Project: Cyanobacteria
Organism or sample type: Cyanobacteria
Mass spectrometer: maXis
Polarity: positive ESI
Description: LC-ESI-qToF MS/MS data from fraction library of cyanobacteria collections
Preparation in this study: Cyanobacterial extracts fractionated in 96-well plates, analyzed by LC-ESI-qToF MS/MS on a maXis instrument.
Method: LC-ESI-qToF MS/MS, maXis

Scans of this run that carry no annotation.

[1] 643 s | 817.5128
mz	I
158.970	9
226.952	21
230.991	9
235.157	8
265.956	9
267.035	8
270.965	8
298.280	8
303.004	9
304.978	8
335.253	9
354.272	9
363.938	9
401.233	9
429.254	10
449.347	9
455.311	9
470.927	8
505.868	8
540.894	9
550.623	9
581.460	11
591.495	25
592.507	9
627.508	10
654.613	17
738.938	9
787.505	9
788.489	10
803.532	8
813.413	9
813.674	8
814.563	12
815.515	100
815.622	9
817.517	71

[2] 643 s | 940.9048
mz	I
129.989	11
158.964	24
197.982	6
226.954	27
260.872	6
265.960	10
270.988	5
291.224	5
294.938	7
301.219	5
336.924	6
362.939	7
364.151	6
427.199	5
430.910	12
436.305	6
441.292	9
442.302	5
452.780	7
456.314	10
504.937	5
508.328	6
508.575	11
520.471	5
520.588	6
522.597	100
523.601	22
524.599	7
535.968	5
617.399	6
664.878	5
674.882	6
722.518	5
742.887	5
781.045	7
838.805	5

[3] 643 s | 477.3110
mz	I
135.083	28
141.162	17
149.028	18
149.062	20
158.962	19
184.892	25
213.082	20
216.925	20
228.236	44
256.265	41
270.304	19
274.133	21
345.123	21
364.914	27
379.137	28
413.003	19
428.875	22
430.331	23
433.342	17
441.296	33
460.290	29
463.206	20
474.484	18
475.109	20
475.303	26
475.456	25
475.499	19
475.803	27
477.312	100

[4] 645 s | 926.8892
mz	I
135.000	5
226.955	10
243.307	5
243.926	4
253.099	4
265.953	5
324.892	4
335.171	5
337.164	4
352.834	5
362.924	8
430.917	7
432.827	4
437.144	5
441.290	6
442.294	6
444.856	4
455.310	5
486.199	5
488.871	5
493.542	4
494.564	100
495.568	52
496.572	7
508.282	5
508.581	24
568.734	4
677.784	4
758.859	4
849.489	4
859.543	6
899.417	4
922.648	5
923.023	4
923.656	6
925.060	5

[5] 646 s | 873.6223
mz	I
197.977	3
216.919	3
220.229	3
221.972	3
226.953	12
315.153	8
316.162	4
329.173	4
331.175	3
352.336	4
376.204	3
408.955	3
430.915	4
438.497	8
439.502	4
440.275	3
441.296	95
441.495	3
442.301	29
443.305	6
444.319	3
454.296	4
454.501	5
455.312	100
456.315	39
456.844	3
457.252	3
457.315	6
524.883	3
565.383	3
566.891	4
639.011	3
689.477	3
701.401	3
870.559	3
873.611	3

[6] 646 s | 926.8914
mz	I
144.932	4
200.949	3
226.949	14
227.970	4
242.941	5
265.962	4
318.066	4
320.862	4
336.926	3
351.858	4
368.970	3
388.854	3
388.949	3
420.315	3
442.289	3
455.314	6
494.563	100
495.565	29
495.959	3
496.570	15
497.568	5
508.578	9
509.577	6
510.556	3
515.916	3
519.130	3
544.399	4
638.799	4
693.433	3
718.808	4
787.832	4
793.535	3
838.814	3
859.511	7
861.557	5
888.841	3

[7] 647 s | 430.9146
mz	I
149.025	21
157.091	4
158.968	10
159.973	5
167.032	3
168.031	5
184.887	4
190.100	5
217.113	4
226.951	100
227.048	4
231.094	4
275.160	4
296.862	4
320.873	5
361.175	3
367.226	4
398.225	5
415.246	5
428.254	3
428.726	4
429.168	7
429.289	8
429.322	15

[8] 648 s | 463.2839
mz	I
149.023	23
158.959	25
171.019	24
226.950	100
275.163	22
289.186	21
293.176	29
297.133	30
327.881	22
352.349	24
393.209	60
415.202	31
419.320	20
420.304	21
421.108	23
460.287	31
460.349	16
461.135	23
461.265	49
461.330	40

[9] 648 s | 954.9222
mz	I
118.088	7
158.967	7
226.953	39
265.992	6
341.965	7
355.062	7
362.927	7
367.073	6
413.153	7
418.298	8
419.965	6
421.149	7
430.921	8
435.379	9
455.180	7
455.310	13
457.850	9
477.872	7
493.871	7
516.939	7
521.874	7
522.343	8
522.597	100
522.880	7
523.497	8
523.600	35
524.611	11
536.602	9
545.920	7
570.892	7
576.389	7
622.940	7
670.757	7
680.898	7
799.463	7
891.617	7

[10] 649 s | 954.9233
mz	I
165.016	6
211.119	6
226.954	13
252.875	5
294.941	5
300.994	5
301.181	9
346.785	5
362.925	5
371.000	5
388.860	7
455.313	8
456.316	6
469.923	6
479.230	7
481.512	7
488.859	5
504.950	8
514.914	6
520.466	7
522.597	100
523.335	8
523.599	40
524.609	12
525.591	6
526.418	5
580.904	6
644.928	7
648.846	5
702.887	6
712.596	5
736.824	7
804.824	6
818.683	5
863.143	6
868.249	7

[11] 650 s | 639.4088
mz	I
56.053	6
108.084	6
155.097	5
226.950	9
235.205	6
244.913	6
245.096	5
253.185	5
254.286	5
264.168	6
271.100	6
271.172	6
272.198	5
274.179	6
326.222	6
364.949	6
369.258	5
373.234	5
375.198	11
401.941	7
404.961	6
430.912	6
437.143	7
455.317	6
459.269	5
498.915	6
521.606	6
569.303	11
575.348	6
595.471	5
606.895	11
620.677	5
634.879	6
636.715	6
637.359	8
639.410	100

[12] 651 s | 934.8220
mz	I
197.976	8
217.104	7
226.952	47
300.967	8
315.145	8
317.144	8
388.853	7
389.845	7
430.911	7
439.495	7
455.312	100
456.310	39
456.769	8
459.888	10
469.926	7
497.358	7
498.900	9
502.502	15
505.442	7
508.583	11
519.241	7
522.603	12
545.255	8
566.908	10
596.273	7
634.886	9
658.815	7
659.356	7
660.805	11
702.843	12
702.892	8
730.898	8
810.798	8
930.616	7
932.583	9
934.819	11

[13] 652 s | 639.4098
mz	I
133.088	7
158.965	12
171.059	7
181.083	6
208.100	6
209.031	5
216.094	6
217.084	6
226.954	13
232.197	6
268.955	5
306.897	5
315.234	5
362.918	5
366.960	6
367.299	6
369.813	5
391.199	6
396.817	5
455.316	6
537.297	5
551.334	5
552.292	5
555.288	7
567.394	5
569.307	12
570.320	6
571.393	5
593.487	6
633.557	6
636.305	6
636.471	5
636.692	5
637.219	7
637.437	5
639.413	100

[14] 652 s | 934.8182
mz	I
158.967	14
226.952	24
250.990	6
252.880	5
294.943	5
315.151	6
333.008	5
335.279	5
388.847	8
421.317	5
423.329	6
430.917	5
442.883	8
455.313	100
456.319	24
457.322	9
459.825	5
460.922	5
468.224	5
494.341	5
497.315	6
498.904	10
499.342	5
502.494	7
502.548	5
503.494	6
508.589	7
518.494	6
522.600	13
537.920	6
605.284	7
634.890	5
647.520	7
825.721	5
921.406	7
931.589	6

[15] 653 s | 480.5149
mz	I
102.087	5
127.147	4
130.124	4
141.162	4
149.023	12
228.231	6
235.065	3
242.245	4
249.024	3
256.262	10
257.264	5
265.957	4
275.146	4
284.299	8
289.190	3
298.307	3
340.352	3
354.373	3
366.369	3
373.219	4
412.426	4
420.353	4
433.347	3
434.338	3
439.354	3
441.299	18
441.351	4
442.297	6
458.324	5
458.494	4
474.030	3
477.243	4
478.314	5
480.516	100

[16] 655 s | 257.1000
mz	I
173.104	5
174.112	7
189.171	6
215.120	6
217.121	5
239.147	7
255.191	12
257.098	100

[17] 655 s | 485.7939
mz	I
129.990	39
158.965	37
173.076	39
177.108	31
191.092	38
216.928	40
226.952	39
229.140	43
237.120	45
247.063	34
275.106	33
280.890	36
281.928	31
287.145	39
291.879	40
308.995	40
319.134	59
361.103	34
424.303	31
429.287	31
438.061	33
442.306	100
443.291	34
443.418	36
445.306	41
472.929	32
482.271	30
482.522	87
483.063	31
483.271	73
483.378	46
484.285	48
485.794	72

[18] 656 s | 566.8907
mz	I
88.003	18
120.988	15
128.023	16
136.112	19
157.071	16
158.965	78
160.933	14
175.093	21
184.888	15
221.075	20
226.951	100
227.959	21
249.994	19
255.292	22
282.322	16
284.295	15
294.935	37
294.968	15
321.305	16
349.842	15
360.907	17
362.926	53
364.929	31
425.218	16
430.915	28
431.909	18
433.155	21
465.517	15
470.240	20
478.359	14
482.263	17
527.280	14
563.378	18
564.395	15
564.638	34
565.385	25

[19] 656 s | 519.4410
mz	I
177.111	14
182.892	11
194.999	11
197.976	9
244.119	14
254.149	16
255.267	10
270.317	25
291.091	13
291.121	10
312.989	13
383.088	10
386.191	10
389.169	11
400.253	11
453.258	10
455.311	100
458.855	11
470.348	9
477.312	11
478.520	9
484.288	17
485.292	14
486.942	10
503.303	22
504.306	9
515.926	9
516.509	24
517.227	20
517.306	12
517.366	24
517.518	16
519.437	46

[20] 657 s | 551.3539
mz	I
122.096	7
199.097	8
215.088	7
226.951	9
240.266	7
254.282	9
259.049	8
270.281	7
282.282	8
284.295	8
298.341	8
306.161	8
308.013	7
331.172	9
336.193	11
349.184	8
417.802	7
423.222	10
425.221	10
443.359	8
459.278	7
464.518	8
467.146	7
481.258	37
482.268	13
486.002	8
509.989	11
513.280	8
513.654	9
514.313	9
528.900	7
548.369	8
548.869	11
549.363	14
549.583	8
551.357	100

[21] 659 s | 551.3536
mz	I
122.099	9
134.121	11
141.047	9
199.098	7
214.158	10
217.823	8
223.060	8
226.951	7
229.240	9
269.043	9
271.159	9
282.316	13
292.234	8
308.363	7
333.960	8
400.222	7
464.523	8
465.274	8
467.203	8
481.262	19
481.316	8
482.253	9
486.917	8
504.218	8
508.261	8
514.242	8
515.394	8
536.383	8
548.333	8
548.604	10
549.218	7
549.318	9
549.363	13
549.413	9
549.484	7
551.351	100

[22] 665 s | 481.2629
mz	I
127.150	4
140.958	4
141.159	3
144.994	4
174.934	3
187.054	3
191.179	3
199.057	4
210.768	4
226.954	4
229.227	4
232.122	4
242.283	4
257.270	4
270.018	4
276.165	9
282.980	3
314.843	4
343.098	3
343.217	3
343.773	5
396.168	3
414.779	3
417.129	3
441.201	5
441.295	6
442.298	17
459.305	4
474.282	4
475.306	7
477.391	4
478.315	3
478.483	3
479.322	4
479.381	4
481.261	100

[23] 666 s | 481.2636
mz	I
91.055	6
145.963	7
150.033	8
162.013	6
179.149	5
187.058	6
206.058	5
209.037	6
209.973	5
227.012	5
228.235	6
256.257	7
272.241	8
277.176	6
307.186	6
327.831	6
347.242	6
353.201	6
375.190	6
406.108	5
409.303	7
412.263	6
417.265	8
427.220	5
441.298	19
442.300	14
446.786	6
473.440	6
475.777	5
478.316	5
478.459	5
478.786	7
479.130	6
479.259	5
479.313	5
481.263	100

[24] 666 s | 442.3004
mz	I
124.937	24
135.005	18
149.018	21
179.018	20
187.025	22
202.077	20
210.117	18
247.899	20
259.072	27
271.149	20
308.891	23
315.191	17
321.276	19
343.015	24
373.223	18
376.240	18
400.281	25
439.233	22
439.260	20
439.354	21
439.503	35
440.009	19
440.516	17
442.303	100

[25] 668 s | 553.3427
mz	I
122.094	6
129.992	6
134.021	8
156.080	6
158.962	7
198.983	7
223.095	7
226.956	8
232.096	6
254.282	8
281.210	5
282.303	6
282.828	6
333.139	6
336.263	6
355.318	6
362.353	5
397.229	5
408.188	6
420.890	5
441.213	20
442.218	12
464.519	9
465.230	6
467.194	8
482.252	8
482.285	5
483.258	7
485.762	6
493.279	8
497.278	79
498.280	35
499.297	6
550.625	13
551.351	100
551.631	10

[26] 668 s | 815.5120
mz	I
125.086	8
158.962	7
187.148	8
200.093	9
226.954	31
239.240	7
270.992	9
294.935	10
295.196	10
295.981	8
311.134	8
313.261	9
326.337	9
327.352	11
354.302	12
355.284	8
367.146	8
438.520	9
482.893	9
496.568	7
505.143	8
577.312	8
590.528	8
591.495	16
593.506	8
596.292	8
614.470	10
657.442	8
691.461	9
716.539	8
732.530	8
750.414	8
812.562	10
813.492	11
813.661	12
815.513	100

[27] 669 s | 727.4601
mz	I
217.007	6
226.952	13
241.105	6
247.216	5
252.954	7
300.242	6
311.305	7
319.231	6
320.867	6
334.199	6
336.160	6
422.251	6
443.002	6
455.306	5
488.819	6
495.583	7
501.859	5
507.304	6
524.834	8
525.828	11
557.865	6
566.880	7
590.817	7
592.809	6
592.865	5
593.379	6
593.834	5
608.371	7
625.569	6
648.343	7
662.933	6
665.395	7
685.453	9
725.448	7
725.939	6
727.458	100

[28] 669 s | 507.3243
mz	I
90.975	6
133.085	7
149.017	9
170.088	8
172.114	6
210.114	7
226.952	6
256.260	12
256.305	7
257.268	6
257.309	8
266.281	7
268.295	7
271.116	7
271.161	8
284.309	7
300.273	7
301.180	8
415.768	7
417.382	8
431.466	8
438.236	8
441.261	7
442.294	7
465.478	8
467.279	6
468.192	7
469.329	55
470.335	16
504.287	8
504.314	8
504.504	11
505.259	6
505.334	20
505.387	13
507.326	100

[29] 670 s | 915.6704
mz	I
158.957	5
174.935	5
177.111	6
226.953	6
226.988	5
265.966	5
274.947	4
279.201	5
309.128	5
343.172	5
362.920	9
430.916	5
431.909	4
467.377	5
468.343	4
468.998	5
469.272	5
469.328	100
470.333	24
471.335	9
472.327	5
487.078	5
494.570	29
495.571	19
516.957	4
543.337	5
578.253	5
583.876	5
584.944	6
618.506	4
704.732	6
729.789	5
751.462	4
783.588	5
911.593	5
915.682	7

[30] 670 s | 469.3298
mz	I
157.048	3
197.190	3
200.949	3
226.955	2
231.094	2
265.963	10
266.971	3
281.247	2
303.118	3
336.927	3
347.932	2
359.890	2
360.892	2
382.169	2
397.189	3
444.248	3
466.347	3
466.538	3
466.794	3
467.241	2
467.302	3
467.532	2
469.330	100
